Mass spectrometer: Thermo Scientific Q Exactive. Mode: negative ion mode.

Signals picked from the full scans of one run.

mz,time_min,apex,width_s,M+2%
313.238,2.51,4.0e4,5,-
236.105,2.52,1.9e5,5,-
356.171,2.52,1.6e5,5,-
221.154,2.52,1.3e5,5,-
621.473,2.52,1.2e5,6,-
431.139,2.52,1.1e5,7,-
501.430,2.52,7.5e4,5,-
742.154,2.52,7.5e4,5,36
820.186,2.52,5.7e4,7,42
743.192,2.52,4.6e4,5,-
352.158,2.52,4.0e4,4,-
669.530,2.52,3.9e4,7,-
297.243,2.53,4.1e5,5,-
599.488,2.53,2.2e5,7,-
213.186,2.53,1.8e5,6,-
391.288,2.53,4.9e4,19,-
93.009,2.53,4.4e4,106,-
329.152,2.53,4.1e4,5,-
473.399,2.54,3.0e5,7,-
711.288,2.54,6.9e4,7,-
106.041,2.54,5.8e4,29,-
668.136,2.54,5.2e4,5,44
571.457,2.54,4.3e4,7,-
83.025,2.55,2.8e5,10,-
615.447,2.55,2.8e5,7,-
697.291,2.55,2.2e5,7,-
587.416,2.55,2.0e5,7,-
655.551,2.55,1.6e5,8,-
221.082,2.55,1.3e5,5,-
601.431,2.55,1.2e5,7,-
694.273,2.55,1.1e5,6,-
698.286,2.55,8.5e4,6,-
459.326,2.55,6.5e4,6,-
253.123,2.55,6.3e4,5,-
629.463,2.55,6.1e4,7,-
701.557,2.55,5.3e4,7,-
573.400,2.55,5.1e4,6,-
746.167,2.55,4.9e4,7,-
605.478,2.55,4.9e4,6,-
672.149,2.55,4.2e4,7,-
585.328,2.56,2.0e5,7,-
305.023,2.56,6.6e4,7,-
188.951,2.56,5.2e4,6,-
446.083,2.56,5.1e4,14,-
641.420,2.56,4.9e4,7,-
822.165,2.56,4.7e4,7,48
585.430,2.56,4.1e4,5,-
698.294,2.58,5.0e4,7,-
250.144,2.59,1.7e5,9,-
297.147,2.59,1.0e5,5,-
586.330,2.59,7.6e4,6,-
390.239,2.59,7.3e4,6,-
207.164,2.59,5.9e4,5,-
748.147,2.59,5.5e4,8,36
595.541,2.59,4.7e4,5,-
295.227,2.59,4.3e4,8,-
655.421,2.59,4.3e4,5,-
269.212,2.60,3.4e5,5,-
431.086,2.60,2.7e5,6,16
291.196,2.60,1.9e5,7,-
168.030,2.60,9.8e4,9,-
164.973,2.60,9.3e4,4,-
238.943,2.60,7.9e4,4,-
537.147,2.60,7.3e4,5,-
239.178,2.60,7.1e4,7,-
674.128,2.60,7.0e4,7,-
155.027,2.60,5.9e4,37,-
185.154,2.61,3.7e5,6,-
165.109,2.61,9.5e4,3,-
151.006,2.61,8.8e4,15,-
505.175,2.61,6.1e4,7,-
750.126,2.61,4.6e4,6,-
225.062,2.63,2.8e5,15,-
150.009,2.63,1.4e5,14,-
357.068,2.63,1.3e5,8,-
365.117,2.63,5.0e4,6,-
283.079,2.64,2.3e5,10,-
600.109,2.64,8.1e4,5,-
220.147,2.64,6.5e4,14,-
99.009,2.64,6.2e4,7,-
142.051,2.64,4.0e4,8,-
164.972,2.65,9.4e4,11,-
247.170,2.65,8.2e4,6,-
299.259,2.65,8.1e4,9,-
147.012,2.65,5.6e4,7,-
165.894,2.65,4.9e4,4,-
396.348,2.66,3.9e5,5,-
242.176,2.66,2.4e5,6,-
74.990,2.66,1.9e5,3,-
142.917,2.66,1.9e5,4,-
140.919,2.66,1.9e5,5,-
122.024,2.66,1.0e5,13,-
537.201,2.66,9.2e4,7,-
163.896,2.66,5.2e4,9,-
444.250,2.66,4.4e4,3,-
159.102,2.66,4.3e4,6,-
145.040,2.66,4.2e4,14,-
150.013,2.66,4.1e4,11,-
252.884,2.67,1.8e5,5,-
205.252,2.67,1.7e5,7,-
96.977,2.67,8.7e4,39,-
191.107,2.67,6.5e4,25,-
156.998,2.67,4.9e4,40,-
141.092,2.67,4.4e4,4,-
367.212,2.68,4.3e5,6,-
213.149,2.68,1.4e5,5,-
227.165,2.68,7.5e4,10,-
155.107,2.68,6.7e4,3,-
91.957,2.68,6.6e4,5,-
369.051,2.68,6.6e4,6,-
152.035,2.68,5.9e4,14,-
474.387,2.68,5.6e4,5,-
249.051,2.68,4.9e4,5,-
141.914,2.68,4.9e4,6,-
377.039,2.68,4.6e4,5,-
581.049,2.68,4.4e4,9,-
169.123,2.68,4.1e4,9,-
242.038,2.68,3.9e4,3,-
156.103,2.68,3.9e4,4,-
211.134,2.69,3.2e5,6,-
74.990,2.69,3.1e5,2,-
179.035,2.69,2.8e5,12,-
225.007,2.69,2.7e5,9,-
241.039,2.69,2.6e5,5,-
254.882,2.69,1.6e5,6,-
486.227,2.69,1.5e5,5,-
317.072,2.69,1.4e5,5,-
416.022,2.69,1.1e5,5,-
463.095,2.69,1.1e5,5,-
253.075,2.69,9.6e4,4,-
253.144,2.69,8.6e4,3,-
352.213,2.69,8.6e4,7,-
507.084,2.69,8.4e4,7,-
156.963,2.69,8.3e4,5,-
267.054,2.69,7.8e4,5,-
467.243,2.69,6.3e4,6,-
200.093,2.69,6.3e4,5,-
517.201,2.69,6.0e4,2,-
449.042,2.69,5.7e4,5,-
241.181,2.69,5.6e4,6,-
402.294,2.69,5.2e4,5,-
155.082,2.69,5.2e4,3,-
505.051,2.69,5.1e4,3,-
389.076,2.70,2.9e5,6,21
387.097,2.70,2.4e5,14,43
521.082,2.70,1.6e5,4,37
281.106,2.70,1.4e5,4,-
93.001,2.70,1.3e5,6,-
420.249,2.70,1.2e5,3,-
96.960,2.70,1.2e5,7,-
498.273,2.70,1.1e5,5,-
431.031,2.70,1.0e5,6,-
78.941,2.70,7.8e4,4,-
219.139,2.70,7.6e4,6,-
237.044,2.70,7.5e4,2,-
507.030,2.70,6.8e4,3,-
105.046,2.70,6.7e4,3,-
218.895,2.70,6.3e4,2,-
423.305,2.70,6.2e4,5,-
239.165,2.70,5.9e4,5,-
148.040,2.70,5.6e4,16,-
471.254,2.70,4.5e4,2,-
208.934,2.71,3.1e5,6,-
267.090,2.71,2.5e5,14,-
445.084,2.71,2.2e5,13,-
110.958,2.71,2.0e5,9,-
501.415,2.71,1.9e5,5,-
95.952,2.71,1.8e5,7,-
539.251,2.71,1.5e5,3,-
167.020,2.71,1.4e5,5,-
421.308,2.71,1.4e5,6,-
92.021,2.71,1.3e5,6,-
457.225,2.71,9.7e4,5,-
99.926,2.71,7.4e4,2,-
302.165,2.71,6.9e4,6,-
270.251,2.71,4.1e4,6,-
521.170,2.72,3.9e5,7,-
300.025,2.72,3.7e5,5,-
454.170,2.72,3.7e5,6,99
311.295,2.72,3.0e5,7,-
226.024,2.72,2.9e5,3,-
404.301,2.72,2.0e5,6,-
724.597,2.72,1.8e5,4,-
415.306,2.72,1.4e5,5,-
532.374,2.72,1.3e5,2,-
227.022,2.72,1.1e5,7,-
447.358,2.72,9.9e4,5,-
489.406,2.72,9.1e4,3,-
79.957,2.72,5.9e4,13,-
722.598,2.72,4.8e4,2,-
715.608,2.73,2.7e5,5,-
164.035,2.73,2.0e5,7,-
569.335,2.73,1.5e5,6,-
431.336,2.73,1.5e5,6,-
271.227,2.73,1.3e5,5,-
122.975,2.73,9.8e4,13,-
214.108,2.73,4.4e4,4,-
116.928,2.73,1.9e5,26,-
112.971,2.73,1.6e5,10,-
436.244,2.73,1.4e5,6,-
74.990,2.73,1.4e5,3,-
362.186,2.73,1.2e5,6,-
613.541,2.73,1.2e5,6,-
82.954,2.73,1.0e5,5,-
393.028,2.73,7.4e4,4,-
240.937,2.73,4.1e4,6,-
73.029,2.74,3.8e5,44,-
376.270,2.74,3.3e5,7,-
115.920,2.74,3.0e5,12,-
130.944,2.74,2.1e5,10,-
269.248,2.74,1.8e5,7,-
237.149,2.74,1.7e5,6,-
137.986,2.74,1.5e5,6,-
479.126,2.74,1.4e5,4,-
391.049,2.74,9.8e4,3,-
92.050,2.74,9.6e4,4,-
413.221,2.74,9.5e4,5,-
768.529,2.74,7.9e4,4,-
112.015,2.74,4.9e4,6,-
75.145,2.74,4.7e4,7,-
120.045,2.74,4.4e4,3,-
401.290,2.75,3.8e5,6,-
265.074,2.75,3.2e5,35,-
723.594,2.75,3.1e5,5,-
372.275,2.75,2.8e5,6,-
373.260,2.75,2.6e5,7,-
243.053,2.75,2.5e5,6,-
694.567,2.75,2.3e5,5,-
333.091,2.75,2.2e5,2,-
429.194,2.75,2.0e5,7,-
375.024,2.75,1.6e5,6,-
100.737,2.75,1.6e5,7,-
512.267,2.75,1.2e5,3,-
597.367,2.75,1.1e5,6,-
250.002,2.75,1.1e5,10,-
97.450,2.75,1.1e5,3,-
300.080,2.75,1.0e5,4,-
393.526,2.75,1.0e5,3,-
496.238,2.75,9.7e4,7,-
791.550,2.75,4.5e4,2,-
659.546,2.76,3.9e5,5,-
666.535,2.76,2.4e5,6,-
511.219,2.76,2.1e5,9,-
400.306,2.76,1.6e5,7,-
127.003,2.76,1.2e5,12,-
232.170,2.76,7.4e4,4,-
192.048,2.76,4.8e4,5,-
470.242,2.77,2.0e5,10,-
363.265,2.77,1.6e5,3,-
180.030,2.77,9.9e4,4,-
186.077,2.77,9.4e4,6,-
136.040,2.77,8.8e4,3,-
132.082,2.77,4.8e4,5,-
156.963,2.77,4.0e4,4,-
255.102,2.78,3.7e5,4,-
407.256,2.78,2.5e5,5,-
371.281,2.78,2.1e5,6,-
357.014,2.78,1.4e5,10,-
215.014,2.78,1.4e5,10,-
393.302,2.78,1.3e5,6,-
206.009,2.78,1.1e5,6,-
300.043,2.78,9.0e4,13,-
365.023,2.78,4.4e4,5,-
315.057,2.79,3.8e5,7,-
297.243,2.79,2.6e5,7,-
771.504,2.79,1.5e5,7,-
379.262,2.79,9.8e4,7,-
529.410,2.79,4.5e4,4,-
510.223,2.79,4.2e4,6,-
229.044,2.79,4.1e4,4,-
457.186,2.80,1.8e5,5,-
163.076,2.80,1.5e5,7,-
145.050,2.80,1.3e5,5,-
210.931,2.80,1.2e5,7,-
451.206,2.80,9.1e4,5,-
472.888,2.80,8.9e4,5,-
150.001,2.80,7.0e4,21,-
317.054,2.80,6.9e4,5,-
100.933,2.80,6.2e4,13,-
743.473,2.81,2.4e5,5,-
443.223,2.81,1.9e5,5,-
476.191,2.81,1.9e5,6,-
133.066,2.81,1.2e5,5,-
435.044,2.81,8.7e4,3,-
316.057,2.81,8.6e4,6,-
827.399,2.81,8.2e4,3,-
224.165,2.81,8.0e4,3,-
385.045,2.81,7.4e4,4,-
476.276,2.81,6.5e4,3,-
171.012,2.81,6.0e4,6,-
409.254,2.81,5.1e4,3,-
315.063,2.81,5.1e4,7,-
173.118,2.81,5.0e4,12,-
361.039,2.81,4.8e4,7,-
76.970,2.82,3.4e5,24,-
493.122,2.82,1.5e5,6,-
149.060,2.82,1.1e5,7,-
473.544,2.82,8.3e4,5,-
242.176,2.82,7.6e4,5,-
136.991,2.82,6.6e4,6,-
105.960,2.82,6.5e4,170,-
110.024,2.82,6.4e4,22,-
361.477,2.82,5.6e4,2,-
197.093,2.82,5.5e4,4,-
337.215,2.82,5.2e4,3,-
121.004,2.82,5.1e4,190,-
161.108,2.82,4.5e4,24,-
417.053,2.83,3.4e5,4,-
333.228,2.83,3.2e5,5,-
202.051,2.83,3.0e5,5,-
390.051,2.83,2.5e5,4,-
165.055,2.83,2.4e5,6,-
132.045,2.83,1.6e5,7,-
495.120,2.83,1.5e5,7,-
255.104,2.83,1.5e5,2,-
459.332,2.83,1.4e5,4,-
403.269,2.83,1.4e5,5,-
436.291,2.83,9.3e4,5,-
235.181,2.83,8.6e4,3,-
772.508,2.83,7.1e4,4,-
420.250,2.83,7.1e4,3,-
487.172,2.83,7.0e4,5,-
433.011,2.83,6.9e4,6,-
437.303,2.83,5.3e4,3,-
132.867,2.83,5.0e4,9,-
361.064,2.83,4.6e4,4,-
461.348,2.84,2.2e5,5,-
213.051,2.84,1.3e5,6,-
409.272,2.84,1.2e5,3,-
363.266,2.84,1.0e5,2,-
167.037,2.84,8.8e4,3,-
489.170,2.84,7.7e4,3,-
301.005,2.84,7.5e4,8,-
459.202,2.84,7.4e4,5,-
141.092,2.84,7.2e4,9,-
347.244,2.84,6.7e4,5,-
209.067,2.84,6.1e4,3,-
401.326,2.84,5.0e4,4,-
293.175,2.84,5.0e4,5,-
281.248,2.84,4.9e4,5,-
529.461,2.84,4.8e4,5,-
176.071,2.84,3.9e4,5,-
221.104,2.85,1.2e5,13,-
421.154,2.85,1.2e5,3,-
448.173,2.85,1.1e5,6,-
373.295,2.85,1.0e5,5,-
136.015,2.85,1.0e5,7,-
255.171,2.85,8.9e4,6,-
467.102,2.85,7.5e4,5,-
196.025,2.85,7.3e4,5,-
119.976,2.85,6.0e4,8,-
118.004,2.85,5.8e4,180,-
200.092,2.85,4.6e4,5,-
445.199,2.86,3.6e5,6,-
299.259,2.86,8.2e4,5,-
445.187,2.86,7.1e4,5,-
163.015,2.86,6.9e4,13,-
118.918,2.86,4.6e4,11,-
183.004,2.86,4.1e4,14,-
182.045,2.87,3.9e5,21,-
218.045,2.87,2.6e5,5,-
385.178,2.87,1.0e5,6,-
166.014,2.87,7.3e4,11,-
250.981,2.87,5.8e4,8,-
185.118,2.87,5.5e4,25,-
213.015,2.87,5.5e4,5,-
119.034,2.87,4.2e4,10,-
159.102,2.87,4.1e4,10,-
454.051,2.87,4.1e4,5,-
130.066,2.88,1.6e5,6,-
138.056,2.88,8.5e4,20,-
119.025,2.88,6.3e4,13,-
232.979,2.88,6.1e4,8,-
145.050,2.88,5.4e4,3,-
255.010,2.88,5.2e4,3,-
114.019,2.88,4.0e4,43,-
112.999,2.88,4.0e4,5,-
154.014,2.89,3.3e5,23,-
136.026,2.89,1.1e5,9,-
146.061,2.89,1.0e5,5,-
465.104,2.89,6.9e4,6,-
355.168,2.89,6.5e4,5,-
144.066,2.89,5.4e4,32,-
108.021,2.90,6.4e4,14,-
391.289,2.90,4.1e4,5,-
226.061,2.91,3.5e5,5,-
150.009,2.91,8.9e4,5,-
106.041,2.91,8.6e4,5,-
107.050,2.91,8.5e4,13,-
405.285,2.93,6.2e4,5,-
491.358,2.94,2.1e5,6,-
169.087,2.94,7.3e4,25,-
431.337,2.94,6.7e4,6,-
121.072,2.94,5.6e4,6,-
145.048,2.95,2.3e5,6,-
301.060,2.95,5.0e4,6,-
164.974,2.95,4.0e4,3,-
241.039,2.96,3.4e5,6,10
155.082,2.96,6.1e4,6,-
242.038,2.96,5.0e4,6,-
